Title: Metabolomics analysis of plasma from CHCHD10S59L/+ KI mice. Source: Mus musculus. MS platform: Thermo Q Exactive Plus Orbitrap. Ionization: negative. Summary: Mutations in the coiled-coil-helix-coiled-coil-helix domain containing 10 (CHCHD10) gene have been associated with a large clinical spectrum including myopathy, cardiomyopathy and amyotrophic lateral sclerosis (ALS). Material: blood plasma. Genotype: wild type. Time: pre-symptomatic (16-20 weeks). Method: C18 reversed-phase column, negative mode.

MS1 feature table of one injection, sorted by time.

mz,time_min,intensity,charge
551.294,12.48,1.1e5,-
407.204,12.48,2.3e5,-
339.216,12.49,5.1e5,1
483.306,12.49,2.5e5,1
260.917,12.49,2.5e5,-
309.102,12.49,1.7e5,-
529.202,12.49,1.6e5,-
461.214,12.49,3.0e5,1
399.218,12.49,1.6e5,1
312.255,12.50,1.1e5,-
369.228,12.50,1.7e5,-
145.050,12.50,3.7e5,-
100.925,12.50,2.8e5,-
176.952,12.50,1.2e5,-
241.145,12.51,1.6e5,-
223.110,12.53,1.6e5,-
114.989,12.54,2.0e5,-
115.932,12.54,1.9e5,-
112.996,12.54,1.6e5,-
287.223,12.54,1.2e5,-
514.285,12.54,3.6e5,-
281.213,12.54,1.9e5,1
199.170,12.54,1.3e5,-
243.160,12.54,2.2e5,-
443.302,12.55,2.2e5,-
363.216,12.57,6.6e5,1
297.208,12.57,3.1e5,1
431.204,12.57,2.8e5,1
515.288,12.57,1.1e5,-
294.216,12.58,5.1e5,-
323.223,12.58,2.4e5,-
407.242,12.58,2.2e5,1
429.188,12.58,1.5e5,1
114.933,12.58,5.6e5,-
361.200,12.58,3.0e5,-
118.926,12.59,3.2e5,-
146.923,12.61,1.7e5,-
373.224,12.61,1.5e5,1
355.250,12.62,2.0e5,1
337.200,12.62,1.3e5,-
